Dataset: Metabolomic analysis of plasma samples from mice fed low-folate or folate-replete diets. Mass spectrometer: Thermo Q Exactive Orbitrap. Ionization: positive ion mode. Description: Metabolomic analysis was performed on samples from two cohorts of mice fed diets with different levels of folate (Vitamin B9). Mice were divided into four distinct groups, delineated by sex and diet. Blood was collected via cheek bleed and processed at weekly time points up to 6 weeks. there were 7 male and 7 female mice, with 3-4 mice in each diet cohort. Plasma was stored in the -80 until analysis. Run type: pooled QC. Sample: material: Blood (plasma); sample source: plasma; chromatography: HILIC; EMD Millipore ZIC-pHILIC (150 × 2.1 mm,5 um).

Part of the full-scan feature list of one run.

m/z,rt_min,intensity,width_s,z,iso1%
160.967,18.43,1.1e5,40,-,-
332.162,18.43,9.7e4,38,-,-
624.750,18.43,7.3e4,13,-,-
690.720,18.43,7.0e4,6,-,-
422.176,18.45,9.5e4,45,-,-
250.064,18.45,6.9e4,12,-,-
518.787,18.47,1.2e5,23,-,-
224.913,18.47,1.2e5,28,-,-
162.900,18.49,4.0e5,25,-,-
245.979,18.49,1.5e5,21,-,-
173.058,18.49,1.1e5,23,-,-
292.882,18.49,8.7e4,30,-,-
308.856,18.49,8.5e4,25,-,-
200.921,18.49,5.4e4,11,-,-
266.866,18.51,4.4e5,33,-,-
430.794,18.51,6.7e4,13,-,-
706.695,18.51,6.4e4,5,-,-
520.785,18.51,6.2e4,13,-,-
414.820,18.51,5.9e4,11,-,-
213.123,18.51,5.8e4,18,-,-
228.232,18.51,5.4e4,25,-,-
306.858,18.53,4.8e5,29,-,-
412.822,18.53,2.4e5,24,-,-
494.768,18.53,1.8e5,19,-,-
429.240,18.53,1.1e5,39,-,-
266.152,18.53,9.9e4,34,-,-
288.007,18.53,9.5e4,16,-,-
600.733,18.53,8.7e4,19,-,-
96.928,18.53,8.4e4,18,-,-
616.706,18.53,7.3e4,15,-,-
198.923,18.55,4.5e5,21,-,-
282.839,18.55,3.7e5,21,-,-
372.830,18.55,3.4e5,28,-,-
178.874,18.55,2.4e5,17,-,-
218.103,18.55,1.7e5,33,-,-
338.806,18.55,1.3e5,17,-,-
298.813,18.55,1.3e5,13,-,-
404.777,18.55,1.2e5,16,-,-
229.120,18.55,1.0e5,24,-,-
212.015,18.55,9.4e4,28,-,-
232.041,18.55,9.1e4,31,-,-
268.864,18.55,7.9e4,28,-,-
169.086,18.55,5.5e4,11,-,-
388.804,18.57,2.7e5,19,-,-
428.796,18.57,1.9e5,22,-,-
444.770,18.57,1.2e5,13,-,-
324.830,18.57,8.0e4,17,-,-
526.716,18.57,6.8e4,12,-,-
200.894,18.59,1.7e5,28,-,-
259.130,18.59,9.3e4,25,-,-
632.679,18.59,6.5e4,6,-,-
216.868,18.59,6.4e4,18,-,-
116.115,18.59,6.2e4,24,-,-
390.802,18.59,5.7e4,15,-,-
322.832,18.61,3.3e5,21,-,-
510.742,18.61,1.2e5,17,-,-
284.837,18.63,1.0e5,18,-,-
534.761,18.63,1.0e5,19,-,-
277.095,18.63,7.8e4,42,-,-
374.828,18.65,6.8e4,22,-,-
393.290,18.67,6.2e4,45,-,-
212.084,18.69,3.2e5,39,-,-
351.131,18.69,5.8e4,25,-,-
421.173,18.71,3.8e5,46,-,-
124.039,18.71,6.2e4,15,-,-
212.176,18.73,1.2e5,35,-,-
461.138,18.75,8.9e4,82,-,-
203.223,18.77,1.1e5,242,-,-
212.012,18.79,1.1e5,10,-,-
115.095,18.79,9.1e4,74,-,-
175.090,18.79,8.6e4,118,-,-
208.155,18.79,5.8e4,38,-,-
135.096,18.81,1.5e5,43,-,-
135.097,18.81,1.1e5,12,-,-
156.102,18.81,5.7e4,59,-,-
212.128,18.85,7.6e4,33,-,-
329.005,18.87,2.2e5,469,-,-
212.176,18.87,1.3e5,19,-,-
129.066,18.87,7.5e4,104,-,-
141.091,18.87,7.1e4,21,-,-
420.332,18.87,7.0e4,101,-,-
121.028,18.87,5.6e4,25,-,-
166.123,18.87,5.4e4,19,-,-
123.117,18.87,5.4e4,40,-,-
218.896,18.89,1.0e5,38,-,-
139.112,18.89,5.4e4,17,-,-
212.015,18.91,1.3e5,23,-,-
284.867,18.91,9.0e4,29,-,-
115.075,18.91,8.6e4,103,-,-
154.086,18.95,5.5e4,24,-,-
212.112,18.97,8.2e4,21,-,-
237.196,18.97,6.3e4,94,-,-
130.050,18.97,5.6e4,12,-,-
673.229,18.99,9.1e4,99,-,-
213.160,18.99,6.1e4,35,-,-
268.893,19.01,1.0e5,73,-,-
166.975,19.01,9.4e4,73,-,-
143.082,19.01,5.5e4,10,-,-
192.131,19.01,5.4e4,45,-,-
152.047,19.03,3.3e5,310,-,-
135.106,19.03,1.1e5,69,-,-
390.877,19.03,8.6e4,51,-,-
202.918,19.03,7.2e4,36,-,-
169.122,19.03,6.4e4,36,-,-
100.039,19.03,6.2e4,76,-,-
215.103,19.03,5.6e4,13,-,-
154.123,19.05,6.6e4,25,-,-
213.123,19.05,5.7e4,71,-,-
234.918,19.07,2.9e5,79,-,-
209.069,19.07,1.5e5,84,-,-
173.117,19.07,1.2e5,110,-,-
137.096,19.07,8.1e4,85,-,-
296.051,19.07,7.0e4,63,-,-
153.091,19.07,6.7e4,74,-,-
212.013,19.11,1.5e5,18,-,-
153.132,19.11,5.8e4,16,-,-
135.109,19.11,5.8e4,16,-,-
168.102,19.11,5.7e4,27,-,-
212.127,19.14,8.6e4,62,-,-
181.939,19.14,8.5e4,62,-,-
138.055,19.16,9.1e4,111,-,-
212.078,19.16,8.9e4,6,-,-
164.930,19.18,6.4e4,61,-,-
182.085,19.18,5.9e4,16,-,-
144.066,19.20,9.2e4,111,-,-
141.051,19.20,5.9e4,87,-,-
126.066,19.22,6.4e4,68,-,-
252.025,19.24,6.3e4,70,-,-
79.021,19.24,5.6e4,64,-,-
250.178,19.24,5.6e4,48,-,-
211.169,19.28,6.8e4,44,-,-
135.096,19.30,1.1e5,17,-,-
384.221,19.30,7.8e4,78,-,-
244.933,19.30,7.2e4,56,-,-
164.067,19.30,6.8e4,74,-,-
214.099,19.34,3.8e5,99,-,-
212.087,19.34,3.1e5,73,-,-
212.033,19.34,1.6e5,74,-,-
172.097,19.34,7.8e4,85,-,-
116.115,19.34,6.1e4,63,-,-
180.102,19.36,6.3e4,10,-,-
186.944,19.38,1.8e5,69,-,-
135.107,19.40,1.2e5,35,-,-
161.096,19.40,8.5e4,105,-,-
218.936,19.40,6.9e4,56,-,-
169.134,19.40,6.1e4,46,-,-
152.071,19.40,5.6e4,5,-,-
226.180,19.42,8.6e4,81,-,-
139.112,19.42,5.6e4,28,-,-
215.103,19.42,5.6e4,44,-,-
212.178,19.44,1.6e5,25,-,-
102.091,19.44,6.7e4,81,-,-
234.065,19.44,6.5e4,46,-,-
158.081,19.44,6.4e4,47,-,-
100.024,19.44,6.2e4,48,-,-
125.107,19.46,1.1e5,107,-,-
99.055,19.46,6.3e4,112,-,-
183.102,19.46,6.1e4,51,-,-
171.100,19.46,6.0e4,46,-,-
234.089,19.46,5.9e4,44,-,-
136.950,19.48,8.9e4,62,-,-
142.086,19.48,8.5e4,107,-,-
166.123,19.48,6.8e4,58,-,-
154.123,19.48,6.5e4,51,-,-
114.055,19.48,5.6e4,55,-,-
123.040,19.50,2.1e5,90,-,-
119.040,19.50,1.2e5,81,-,-
233.915,19.50,1.1e5,109,-,-
226.937,19.50,6.8e4,68,-,-
130.050,19.50,5.8e4,35,-,-
393.290,19.50,5.5e4,39,-,-
441.297,19.50,5.4e4,36,-,-
400.244,19.52,1.7e5,104,-,-
119.090,19.52,8.9e4,111,-,-
202.934,19.52,5.6e4,57,-,-
218.949,19.54,7.3e4,64,-,-
396.915,19.54,6.5e4,46,-,-
160.097,19.54,6.5e4,55,-,-
182.085,19.54,5.9e4,12,-,-
158.118,19.54,5.7e4,29,-,-
104.071,19.56,3.9e5,75,-,-
296.926,19.56,1.8e5,65,-,-
422.866,19.56,7.6e4,52,-,-
300.885,19.56,6.5e4,36,-,-
166.144,19.56,5.5e4,34,-,-
382.876,19.58,9.0e4,55,-,-
378.874,19.58,7.9e4,75,-,-
304.899,19.58,7.6e4,61,-,-
141.091,19.58,6.2e4,34,-,-
126.055,19.60,7.8e4,117,-,-
202.069,19.62,8.7e4,51,-,-
190.050,19.62,7.8e4,82,-,-
447.346,19.62,6.4e4,27,-,-
274.932,19.64,1.4e5,44,-,-
207.124,19.64,7.0e4,21,-,-
423.182,19.64,5.8e4,45,-,-
143.082,19.64,5.4e4,52,-,-
162.929,19.66,1.4e5,67,-,-
217.107,19.66,1.1e5,108,-,-
240.142,19.66,1.0e5,59,-,-
133.086,19.66,8.3e4,108,-,-
96.957,19.66,7.5e4,57,-,-
139.018,19.66,7.1e4,85,-,-
102.013,19.66,6.0e4,51,-,-
173.137,19.68,9.8e4,98,-,-
211.169,19.68,7.3e4,34,-,-
413.266,19.68,6.4e4,61,-,-
212.106,19.70,3.4e5,94,-,-
197.017,19.70,1.1e5,61,-,-
274.994,19.70,9.2e4,57,-,-
162.076,19.70,7.5e4,110,-,-
213.094,19.72,2.3e5,7,-,-
97.991,19.72,1.6e5,85,-,-
151.112,19.72,9.6e4,58,-,-
195.123,19.72,9.1e4,23,-,-
251.048,19.72,7.8e4,92,-,-
251.000,19.72,7.6e4,114,-,-
375.903,19.72,6.6e4,50,-,-
316.188,19.72,5.7e4,61,-,-
202.922,19.74,2.1e5,68,-,-
277.199,19.74,8.8e4,109,-,-
163.075,19.74,8.2e4,107,-,-
136.062,19.74,7.4e4,110,-,-
460.823,19.74,6.5e4,68,-,-
121.966,19.78,1.6e5,282,-,-
438.841,19.78,1.4e5,50,-,-
434.334,19.78,7.9e4,112,-,-
278.903,19.78,6.7e4,48,-,-
462.146,19.78,6.4e4,82,-,-
153.091,19.78,5.7e4,17,-,-
239.139,19.80,5.5e5,92,-,-
452.881,19.80,1.6e5,47,-,-
74.096,19.80,1.2e5,277,-,-
446.168,19.80,9.4e4,48,-,-
199.169,19.80,9.3e4,23,-,-
128.071,19.80,8.8e4,116,-,-
203.053,19.80,6.1e4,45,-,-
311.945,19.82,1.5e5,44,-,-
174.001,19.82,1.0e5,55,-,-
400.884,19.82,6.0e4,28,-,-
212.109,19.84,1.4e5,97,-,-
273.960,19.84,1.0e5,48,-,-
235.913,19.84,9.1e4,111,-,-
170.118,19.84,8.9e4,98,-,-
91.075,19.84,6.6e4,98,-,-
135.107,19.86,1.1e5,12,-,-
123.964,19.86,9.8e4,116,-,-
169.134,19.86,6.0e4,11,-,-
371.315,19.86,6.0e4,8,-,-
139.112,19.86,6.0e4,12,-,-
105.954,19.86,5.4e4,17,-,-
374.903,19.88,3.8e5,53,-,-
313.176,19.88,1.3e5,92,-,-
406.202,19.88,9.6e4,61,-,-
167.107,19.88,6.0e4,88,-,-
257.149,19.90,1.8e5,86,-,-
274.944,19.90,1.7e5,57,-,-
198.001,19.90,1.6e5,64,-,-
378.900,19.90,1.4e5,42,-,-
154.086,19.90,6.1e4,47,-,-
167.034,19.90,5.5e4,12,-,-
156.102,19.90,5.4e4,19,-,-
351.937,19.92,2.1e5,48,-,-
233.968,19.92,1.6e5,45,-,-
375.937,19.92,1.5e5,47,-,-
136.076,19.92,8.9e4,118,-,-
256.984,19.92,8.3e4,23,-,-
82.014,19.92,8.2e4,78,-,-
257.968,19.94,9.3e4,51,-,-
190.108,19.94,6.6e4,79,-,-
353.207,19.94,6.6e4,91,-,-
198.113,19.94,6.2e4,104,-,-
405.199,19.96,3.4e5,65,-,-
143.040,19.96,3.3e5,88,-,-
168.069,19.96,2.6e5,86,-,-
352.921,19.96,1.5e5,47,-,-
213.160,19.96,6.4e4,53,-,-
234.089,19.96,6.2e4,12,-,-
241.155,19.98,1.7e5,104,-,-
261.121,19.98,1.4e5,57,-,-
135.097,19.98,1.2e5,40,-,-
212.174,19.98,1.2e5,22,-,-
1032.718,27.02,6.0e4,1,-,-
1048.668,27.06,6.0e4,2,-,-
1063.317,27.07,5.6e4,1,-,-
1053.249,27.12,6.9e4,1,-,-
1084.962,27.16,5.8e4,1,-,-
1089.665,27.16,7.4e4,2,-,-
1093.748,27.18,5.5e4,3,-,-
1095.392,27.18,5.4e4,2,-,-
1091.778,27.23,5.6e4,2,-,-
1076.529,27.24,5.5e4,2,-,-
1029.696,27.24,6.6e4,2,-,-
1040.647,27.24,5.6e4,2,-,-
1096.905,27.25,6.2e4,1,-,-
1087.755,27.25,6.0e4,3,-,-
1014.279,27.25,6.0e4,1,-,-
1033.853,27.27,5.4e4,2,-,-
1061.172,27.30,6.6e4,2,-,-
1095.841,27.30,5.6e4,2,-,-
1092.708,27.31,5.9e4,2,-,-
1067.730,27.32,6.7e4,2,-,-
1073.845,27.32,7.7e4,2,-,-
1091.409,27.33,6.8e4,3,-,-
1083.048,27.33,5.5e4,2,-,-
1069.595,27.34,6.7e4,2,-,-
1062.476,27.34,5.5e4,2,-,-
1079.479,27.35,6.4e4,2,-,-
1061.204,27.35,5.9e4,2,-,-
1092.037,27.35,5.8e4,2,-,-
1067.009,27.35,5.4e4,3,-,-
1092.781,27.36,5.4e4,2,-,-
1076.287,27.36,6.2e4,2,-,-
1090.034,27.36,5.6e4,2,-,-
1046.853,27.38,5.7e4,2,-,-
1043.392,27.39,5.5e4,3,-,-
1085.768,27.40,5.6e4,1,-,-
1050.530,27.40,6.6e4,2,-,-
1088.371,27.40,6.3e4,2,-,-
1063.987,27.41,7.0e4,2,-,-
1084.613,27.41,5.9e4,2,-,-
1091.659,27.43,1.4e5,4,-,-
1029.856,27.43,6.0e4,3,-,-
1091.534,27.43,1.7e5,2,-,-
1007.317,27.43,6.3e4,1,-,-
1048.882,27.43,6.2e4,3,-,-
1089.407,27.44,1.4e5,3,-,-
1091.911,27.44,1.1e5,6,-,-
1091.784,27.45,1.1e5,5,-,-
1075.701,27.45,8.6e4,2,-,-
1058.508,27.45,6.9e4,2,-,-
1080.244,27.45,6.7e4,2,-,-
1021.812,27.45,6.5e4,4,-,-
1092.277,27.45,6.1e4,2,-,-
1090.034,27.45,5.6e4,2,-,-
1006.455,27.45,5.9e4,4,-,-
1074.865,27.45,5.4e4,2,-,-
1089.533,27.46,1.5e5,4,-,-
1089.279,27.46,1.4e5,3,-,-
1089.656,27.46,1.1e5,2,-,-
1061.892,27.46,5.6e4,2,-,-
1091.410,27.47,1.5e5,1,-,-
1092.652,27.48,6.8e4,2,-,-
1062.750,27.48,5.4e4,1,-,-
1079.067,27.48,6.5e4,2,-,-
1089.905,27.49,9.4e4,3,-,-
1042.768,27.49,9.0e4,2,-,-
1050.220,27.49,8.1e4,2,-,-
1092.281,27.49,7.3e4,2,-,-
1095.040,27.49,1.1e5,2,-,-
1086.010,27.49,8.7e4,3,-,-
1032.732,27.49,7.3e4,2,-,-
1090.032,27.49,7.0e4,1,-,-
1050.073,27.49,7.0e4,1,-,-
1096.873,27.49,6.7e4,5,-,-
1097.600,27.49,6.3e4,2,-,-
1078.135,27.50,7.4e4,3,-,-
1012.437,27.50,7.5e4,2,-,-
1096.356,27.50,5.7e4,2,-,-
1035.887,27.51,6.3e4,2,-,-
1057.052,27.51,5.9e4,2,-,-
1047.281,27.51,7.1e4,2,-,-
1045.792,27.51,6.3e4,3,-,-
1066.333,27.51,6.2e4,2,-,-
1063.308,27.51,5.6e4,1,-,-
1089.783,27.52,1.1e5,9,-,-
1083.048,27.52,9.4e4,2,-,-
1087.030,27.52,8.0e4,3,-,-
1076.613,27.53,7.2e4,2,-,-
1094.634,27.53,5.9e4,2,-,-
1054.097,27.53,5.4e4,3,-,-
1056.325,27.53,6.1e4,3,-,-
1080.151,27.53,5.7e4,2,-,-
1022.884,27.53,1.1e5,2,-,-
1053.530,27.53,7.5e4,2,-,-
1061.661,27.53,6.1e4,2,-,-
1080.639,27.54,1.2e5,2,-,-
1091.540,27.54,1.1e5,1,-,-
1015.474,27.54,8.4e4,1,-,-
1066.433,27.54,8.7e4,2,-,-
1043.025,27.54,6.5e4,1,-,-
1046.711,27.54,5.4e4,2,-,-
1055.115,27.55,6.9e4,1,-,-
1077.007,27.55,5.7e4,2,-,-
1073.776,27.55,5.4e4,2,-,-
1096.303,27.56,1.7e5,1,-,-
1083.444,27.56,1.5e5,2,-,-
1092.033,27.56,1.0e5,7,-,-
1095.391,27.56,6.8e4,3,-,-
1099.792,27.56,6.1e4,3,-,-
1050.286,27.56,5.4e4,2,-,-
1058.779,27.56,8.8e4,3,-,-
1067.575,27.56,5.6e4,4,-,-
1037.552,27.56,5.5e4,2,-,-
1073.000,27.57,7.8e4,1,-,-
1084.753,27.57,6.5e4,3,-,-
1078.876,27.57,6.1e4,3,-,-
1036.465,27.57,8.4e4,4,-,-
1061.772,27.57,6.2e4,3,-,-
1083.751,27.57,5.8e4,3,-,-
